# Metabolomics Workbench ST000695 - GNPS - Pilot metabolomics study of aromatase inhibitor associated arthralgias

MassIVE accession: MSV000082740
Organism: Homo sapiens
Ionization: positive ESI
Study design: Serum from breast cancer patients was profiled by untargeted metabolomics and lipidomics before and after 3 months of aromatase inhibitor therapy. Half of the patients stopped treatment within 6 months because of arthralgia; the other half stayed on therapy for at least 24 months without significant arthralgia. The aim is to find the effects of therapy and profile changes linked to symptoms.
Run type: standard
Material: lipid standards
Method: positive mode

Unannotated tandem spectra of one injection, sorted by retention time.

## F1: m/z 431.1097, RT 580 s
	237.0821 = 1.000
	195.0357 = 0.656
	116.9678 = 0.141
	431.1111 = 0.094
	134.9786 = 0.028

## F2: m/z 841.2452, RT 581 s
	841.2460 = 1.000
	355.0704 = 0.848
	371.1018 = 0.763
	429.0888 = 0.321
	445.1202 = 0.308
	281.0508 = 0.279
	341.0182 = 0.233
	223.0646 = 0.136
	297.0822 = 0.131
	503.1098 = 0.096

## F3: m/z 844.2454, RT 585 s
	844.2411 = 1.000
	355.0693 = 0.294
	371.1004 = 0.248
	357.0674 = 0.220
	373.0981 = 0.202
	356.0693 = 0.191
	372.1018 = 0.158
	281.0515 = 0.130
	447.1155 = 0.110
	431.0886 = 0.105

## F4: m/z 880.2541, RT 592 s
	880.2524 = 1.000
	355.0692 = 0.351
	371.1004 = 0.346
	356.0695 = 0.182
	372.1010 = 0.173
	373.0994 = 0.145
	429.0869 = 0.141
	357.0673 = 0.137
	445.1183 = 0.128
	281.0511 = 0.127

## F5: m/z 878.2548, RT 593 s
	878.2553 = 1.000
	371.1017 = 0.611
	355.0698 = 0.604
	429.0888 = 0.289
	445.1202 = 0.278
	281.0507 = 0.204
	341.0182 = 0.172
	297.0836 = 0.097
	223.0640 = 0.095
	503.1057 = 0.077

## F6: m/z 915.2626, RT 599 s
	915.2648 = 1.000
	355.0703 = 0.586
	371.1016 = 0.567
	429.0891 = 0.283
	445.1198 = 0.280
	281.0516 = 0.172
	341.0184 = 0.145
	503.1062 = 0.081
	297.0830 = 0.078
	223.0635 = 0.067

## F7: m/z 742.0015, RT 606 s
	742.0074 = 1.000
	577.8517 = 0.271
	659.9279 = 0.119
	706.6824 = 0.019
	468.4020 = 0.013
	467.4146 = 0.012
	496.4363 = 0.008
	682.0767 = 0.007

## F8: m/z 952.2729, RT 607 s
	952.2739 = 1.000
	355.0700 = 0.523
	371.1019 = 0.486
	429.0891 = 0.233
	445.1207 = 0.230
	281.0510 = 0.134
	341.0179 = 0.131
	503.1047 = 0.070
	297.0814 = 0.056
	266.9990 = 0.052

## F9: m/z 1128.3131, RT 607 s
	1128.3135 = 1.000
	429.0897 = 0.194
	355.0709 = 0.173
	503.1086 = 0.075
	1111.2878 = 0.064
	281.0520 = 0.056
	221.0849 = 0.048
	341.0186 = 0.029
	295.1043 = 0.028
	577.1265 = 0.024

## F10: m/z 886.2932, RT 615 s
	886.2947 = 1.000
	581.8347 = 0.538
	613.8909 = 0.282
	582.8387 = 0.047
	580.8275 = 0.044
	614.8944 = 0.022
	612.8826 = 0.022

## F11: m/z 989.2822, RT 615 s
	989.2816 = 1.000
	355.0696 = 0.427
	371.1018 = 0.408
	429.0889 = 0.238
	445.1194 = 0.235
	281.0509 = 0.123
	341.0176 = 0.120
	503.1081 = 0.071
	297.0813 = 0.048
	266.9998 = 0.045

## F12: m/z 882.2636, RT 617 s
	882.2668 = 1.000
	578.8175 = 0.176
	577.8096 = 0.153
	579.8257 = 0.138
	580.8275 = 0.091
	610.8741 = 0.079
	611.8821 = 0.075
	609.8668 = 0.072
	612.8798 = 0.040
	581.8455 = 0.028

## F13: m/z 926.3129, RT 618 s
	926.3146 = 1.000
	59.0630 = 0.070
	579.5362 = 0.055
	866.5608 = 0.044
	909.5213 = 0.034
	372.0967 = 0.029
	371.1064 = 0.029
	355.2922 = 0.028
	342.0164 = 0.028
	430.0886 = 0.020

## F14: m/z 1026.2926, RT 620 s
	1026.2910 = 1.000
	355.0696 = 0.464
	371.1005 = 0.440
	429.0877 = 0.239
	445.1192 = 0.237
	341.0174 = 0.120
	281.0507 = 0.119
	503.1054 = 0.067
	297.0814 = 0.042
	266.9989 = 0.041

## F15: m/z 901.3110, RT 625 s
	901.3155 = 1.000
	596.8570 = 0.320
	597.8628 = 0.188
	612.8848 = 0.168
	613.8909 = 0.091
	595.8510 = 0.025
	598.8671 = 0.013
	611.8766 = 0.008

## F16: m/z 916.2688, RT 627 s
	611.8767 = 1.000
	612.8831 = 0.946
	613.8902 = 0.603
	610.8729 = 0.223
	614.8950 = 0.093
	913.3952 = 0.041

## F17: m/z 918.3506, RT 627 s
	613.8888 = 1.000
	918.3469 = 0.710
	612.8834 = 0.395
	614.8965 = 0.373
	615.8956 = 0.094
	615.5148 = 0.085
	611.9094 = 0.074
	915.4010 = 0.055

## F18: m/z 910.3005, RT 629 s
	910.3004 = 1.000
	606.8459 = 0.192
	607.8533 = 0.183
	605.8386 = 0.170
	608.8582 = 0.147
	609.8641 = 0.127
	610.8690 = 0.109
	611.8771 = 0.062
	612.8823 = 0.035
	604.8323 = 0.018

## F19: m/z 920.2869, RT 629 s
	615.8975 = 1.000
	614.8947 = 0.936
	613.8915 = 0.440
	616.9000 = 0.061
	612.8856 = 0.031

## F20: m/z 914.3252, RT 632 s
	914.3243 = 1.000
	610.8726 = 0.477
	609.8662 = 0.429
	611.8787 = 0.363
	612.8846 = 0.209
	613.8898 = 0.085
	608.8602 = 0.042
	614.8936 = 0.012
	911.3896 = 0.012

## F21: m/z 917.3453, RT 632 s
	917.3414 = 1.000
	612.8835 = 0.918
	613.8907 = 0.701
	611.8799 = 0.172
	614.8955 = 0.102
	914.3942 = 0.028
	610.8962 = 0.025

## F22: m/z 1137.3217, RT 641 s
	1137.3229 = 1.000
	371.1009 = 0.331
	355.0705 = 0.278
	445.1202 = 0.215
	429.0883 = 0.189
	281.0509 = 0.068
	503.1085 = 0.067
	341.0189 = 0.066
	519.1390 = 0.027
	297.0799 = 0.023

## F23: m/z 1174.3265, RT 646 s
	1174.3308 = 1.000
	371.1024 = 0.336
	355.0700 = 0.266
	445.1201 = 0.199
	429.0915 = 0.183
	341.0182 = 0.069
	281.0505 = 0.066
	503.1090 = 0.054
	519.1380 = 0.047
	266.9984 = 0.034

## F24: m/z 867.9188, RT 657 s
	580.5340 = 1.000
	579.5299 = 0.870
	582.1133 = 0.088
	253.2527 = 0.051
	865.0266 = 0.047
	582.2991 = 0.047
	578.6776 = 0.045
	582.4802 = 0.035
	581.9060 = 0.033
	581.7603 = 0.029

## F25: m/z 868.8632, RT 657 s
	581.5373 = 1.000
	580.5349 = 0.991
	579.5323 = 0.548
	866.0310 = 0.027
	253.2530 = 0.023

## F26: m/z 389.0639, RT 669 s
	195.0358 = 1.000
	116.9678 = 0.247
	371.0534 = 0.172
	389.0635 = 0.083
	134.9782 = 0.040

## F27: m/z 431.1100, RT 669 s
	237.0822 = 1.000
	195.0356 = 0.659
	116.9685 = 0.175
	431.1109 = 0.124
	134.9781 = 0.041

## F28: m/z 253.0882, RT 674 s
	195.0361 = 1.000
	116.9681 = 0.642
	59.0629 = 0.402
	253.0893 = 0.125
	134.9788 = 0.054
	88.9374 = 0.024
	152.9891 = 0.023

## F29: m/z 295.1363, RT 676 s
	237.0835 = 1.000
	195.0361 = 0.872
	116.9683 = 0.454
	134.9781 = 0.058
	295.1383 = 0.036

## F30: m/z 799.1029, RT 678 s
	411.0466 = 1.000
	217.0178 = 0.453
	605.0743 = 0.319
	799.1013 = 0.162
	587.0596 = 0.036
	393.0388 = 0.025

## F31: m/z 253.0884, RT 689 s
	195.0359 = 1.000
	116.9679 = 0.626
	59.0629 = 0.393
	253.0894 = 0.120
	134.9781 = 0.056
	152.9886 = 0.024

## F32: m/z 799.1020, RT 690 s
	411.0462 = 1.000
	217.0177 = 0.489
	605.0752 = 0.326
	799.1041 = 0.191
	587.0605 = 0.058
	393.0388 = 0.025

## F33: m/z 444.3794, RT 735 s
	444.3784 = 1.000
	427.3044 = 0.822
	59.0624 = 0.442
	427.3731 = 0.396
	315.1769 = 0.293
	185.1164 = 0.180
	399.2608 = 0.165
	250.1800 = 0.154
	347.3138 = 0.110
	362.1917 = 0.090

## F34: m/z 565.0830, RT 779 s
	371.0539 = 1.000
	195.0357 = 0.235
	329.0067 = 0.142
	565.0821 = 0.106
	310.9956 = 0.043
	353.0420 = 0.030
	268.9491 = 0.026
	116.9680 = 0.020

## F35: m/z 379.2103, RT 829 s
	326.2328 = 1.000
	362.2545 = 0.980
	217.0173 = 0.305
	251.2011 = 0.257
	344.2434 = 0.251
	308.2211 = 0.247
	233.1911 = 0.128
	280.2276 = 0.076
	215.1813 = 0.059
	76.0406 = 0.049

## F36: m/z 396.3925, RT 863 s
	59.0627 = 1.000
	149.0231 = 0.867
	379.2131 = 0.434
	396.3923 = 0.386
	379.2488 = 0.287
	101.0602 = 0.253
	261.1498 = 0.119
	249.0757 = 0.116
	379.3083 = 0.081
	378.1844 = 0.078

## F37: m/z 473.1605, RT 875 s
	237.0825 = 1.000
	195.0357 = 0.878
	473.1603 = 0.204
	279.0927 = 0.162
	116.9673 = 0.162
	412.9602 = 0.031
	59.0632 = 0.029
	134.9787 = 0.028

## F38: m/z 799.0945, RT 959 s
	411.0466 = 1.000
	217.0179 = 0.506
	605.0756 = 0.330
	799.1014 = 0.191
	587.0584 = 0.048
	393.0375 = 0.020

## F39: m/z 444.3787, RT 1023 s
	444.3771 = 1.000
	427.3073 = 0.710
	315.1813 = 0.391
	59.0622 = 0.386
	427.3740 = 0.277
	250.1765 = 0.179
	384.2233 = 0.141
	185.1158 = 0.103
	347.3188 = 0.103
	217.0163 = 0.071
